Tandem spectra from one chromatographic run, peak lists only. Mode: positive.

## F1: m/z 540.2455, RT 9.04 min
strong (>30%): 181.0253 313.1190 369.1813 439.1265 495.1894
medium (5-30%): 127.0151 179.0462 195.0410 209.0566 227.0460 283.1085 383.0644
weak (<5%): 175.0149 257.0564

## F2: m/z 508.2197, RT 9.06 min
strong (>30%): 407.1002
medium (5-30%): 351.0356 463.1623
weak (<5%): 99.0273 99.0314 130.0319 161.8548 166.9193 221.1620 241.8256 247.0339 357.7780 474.3270

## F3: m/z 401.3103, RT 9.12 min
strong (>30%): 365.4205 383.3343
medium (5-30%): 214.0551 215.2208 257.1713 268.2178 301.2598 316.1740 325.2098 328.3540 337.2044 339.3950 356.2926 384.2950

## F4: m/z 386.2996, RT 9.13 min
strong (>30%): 323.2173 331.2013 341.1832
medium (5-30%): 276.2617 295.2059 354.2216 368.3655 369.3259
weak (<5%): 222.1513 251.9697 297.1205 313.3148 328.0991 358.2683

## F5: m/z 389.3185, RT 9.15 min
strong (>30%): 333.1346
medium (5-30%): 175.0148 176.0181 177.0196 233.0826 276.0709 277.0722 332.1326
weak (<5%): 128.9537 206.0724 232.0802 259.0984 262.2229 331.1295

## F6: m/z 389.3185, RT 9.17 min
strong (>30%): 332.0344 333.0696 344.1869
medium (5-30%): 279.2252 297.2802 343.2219 371.2383
weak (<5%): 278.1375 290.3122 296.3657 326.2279 331.1185 345.1506 372.1715

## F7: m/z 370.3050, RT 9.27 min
strong (>30%): 195.0351 328.0801
medium (5-30%): 128.9521 129.8391 279.2078 280.1993 311.2208

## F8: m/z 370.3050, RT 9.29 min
strong (>30%): 294.1339 307.1958 311.2521 325.1687 352.3339 353.3331
medium (5-30%): 187.1490 280.2746 300.1917 312.2500 318.3438 328.1524 334.2162 335.3516

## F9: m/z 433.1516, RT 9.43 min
strong (>30%): 98.9839 244.9965 332.1328 333.1346 389.1974
medium (5-30%): 147.1162 148.1195 245.9998 280.1161 321.0263 322.0304 377.0909 378.0935 388.1949

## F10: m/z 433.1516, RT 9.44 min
strong (>30%): 389.1689
medium (5-30%): 321.0010 322.0053 322.9153 323.9991 324.9163 374.2440 378.0989 388.1774 416.2435
weak (<5%): 280.1445 377.1256 398.3552 417.3610

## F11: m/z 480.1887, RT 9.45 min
strong (>30%): 164.9200 407.1004
medium (5-30%): 128.9527 309.2528 351.0354 445.3427 448.3505 462.3671 463.1631
weak (<5%): 154.0436 174.0352 257.7136 366.2361

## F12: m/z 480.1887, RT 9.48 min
strong (>30%): 462.4833 463.1992
medium (5-30%): 164.8890 435.4410 448.5191 461.5001
weak (<5%): 309.3735 338.3448 395.1442 417.5087 444.4146 445.3270 446.4373 447.8643

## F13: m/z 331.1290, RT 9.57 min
strong (>30%): 174.9646 231.0342 275.0649
medium (5-30%): 101.1147 181.0352 226.9711
weak (<5%): 243.1393 301.1054 302.0951 313.0576

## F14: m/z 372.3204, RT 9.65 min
strong (>30%): 260.2274 327.1584 354.2472 355.2964 356.1405
medium (5-30%): 128.9921 146.9967 242.1812 259.2475 295.2415 296.2544 309.2829 312.1140 336.2725

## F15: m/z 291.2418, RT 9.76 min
strong (>30%): 273.1297 274.1619
medium (5-30%): 136.9609 179.1306 189.0887 206.0563 208.0959 221.0616 232.9868 235.1343 245.2218 249.1544 255.1361 263.1937

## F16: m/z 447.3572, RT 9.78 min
strong (>30%): 430.3274
medium (5-30%): 349.2637 353.2146 391.1400 412.3572 413.2908 429.3479
weak (<5%): 289.0383 308.2873 318.2549 332.2292 333.2265 395.2815 431.1384

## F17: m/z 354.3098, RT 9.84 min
strong (>30%): 103.1356 175.1280 194.1037 336.3304 337.2312
medium (5-30%): 173.0510 195.1404 266.9960 270.2855 294.2951 301.0529 332.1436
weak (<5%): 211.9944 312.8679

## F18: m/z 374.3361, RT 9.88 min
strong (>30%): 95.0865 128.1154 128.9529 146.9502 149.0955 150.0979 180.1455 221.1112 248.2072 255.2319 255.2962 256.8001 276.2034 336.2491

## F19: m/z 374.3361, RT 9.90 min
strong (>30%): 276.1319 293.0810 329.2038 356.2899
medium (5-30%): 167.0376 179.1422 231.9938 246.1117 258.3222 275.1994 294.2498 332.3308 338.2168 357.1940

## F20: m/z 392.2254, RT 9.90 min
strong (>30%): 222.0846 237.1950 392.2261
medium (5-30%): 149.0227 154.1218 156.0382 221.0908 361.1835
weak (<5%): 150.0256 171.1484 184.1113 208.0691 220.0876 344.1563

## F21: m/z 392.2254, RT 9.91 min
strong (>30%): 392.2243
medium (5-30%): 149.0377 184.1443 222.0244 224.0705 237.1259 251.1292 280.2190 337.0294 361.1469 374.2230 375.2524
weak (<5%): 149.9761 334.1006

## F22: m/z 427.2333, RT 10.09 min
strong (>30%): 269.1068
medium (5-30%): 128.9120 287.0769 409.2125
weak (<5%): 111.0253 141.1736 185.0947 251.1172 287.7214 315.2382 381.3059 382.3510 408.3762 410.2802

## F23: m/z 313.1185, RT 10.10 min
strong (>30%): 83.0728 257.0412
medium (5-30%): 175.0486 227.0458 295.2587
weak (<5%): 171.0876 221.2826 228.2607 231.1207 239.1428 241.1876 249.2062 283.1137 294.2454

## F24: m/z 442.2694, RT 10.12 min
strong (>30%): 397.3483 424.2850 425.2964
medium (5-30%): 128.9556 270.2674 282.2987 284.2139 296.1528 323.2773 337.2468 357.2322 360.3619 382.3265 384.4259

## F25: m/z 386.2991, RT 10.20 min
strong (>30%): 341.1550
medium (5-30%): 293.2268 369.0856
weak (<5%): 185.1068 275.2691 323.3096 341.9282 368.2338

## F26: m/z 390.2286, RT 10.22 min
strong (>30%): 220.0744 237.2124 293.1611
medium (5-30%): 184.1777 249.0621 327.3106 345.3163 359.2729 372.2208 373.2004
weak (<5%): 154.0295 168.9814 263.1904 288.3228

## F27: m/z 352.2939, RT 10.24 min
strong (>30%): 94.0262 152.0677 166.0833 236.1249
medium (5-30%): 109.0257 123.0649 124.0729 158.0107 170.0104 184.0260 194.1133 198.0419 210.1095 282.1607

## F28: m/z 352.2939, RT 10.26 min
strong (>30%): 166.1110 210.0822
medium (5-30%): 123.9985 152.0201 180.0617 236.2457 249.0917 251.1326 265.1356 294.1978 296.1147 316.1256 334.1827 335.1712

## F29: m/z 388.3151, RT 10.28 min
strong (>30%): 278.3167 343.1884
medium (5-30%): 163.0897 294.3178 296.3470 371.1849
weak (<5%): 261.2494 290.1266 307.2448 312.2945 325.2361 332.2260 352.2897 370.3119

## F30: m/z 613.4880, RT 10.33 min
strong (>30%): 355.0811 356.0720 357.1501 358.0274 527.2789 577.5836 595.4032 596.2120
medium (5-30%): 221.1206 382.3594 426.4126 555.5475 580.2276 581.5067

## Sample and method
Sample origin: Mus musculus
Mass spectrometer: LTQ Orbitrap Velos
Study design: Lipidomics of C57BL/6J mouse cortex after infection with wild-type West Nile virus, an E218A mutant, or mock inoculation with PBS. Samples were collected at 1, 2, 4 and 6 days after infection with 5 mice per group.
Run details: time: 4 days; strain: C57BL/6J; treatment: wild-type West Nile virus; extract: MPLEx chloroform/methanol, lipid phase; material: brain cortex; method: LC-MS/MS lipidomics, positive mode, C18 150 mm
Dataset: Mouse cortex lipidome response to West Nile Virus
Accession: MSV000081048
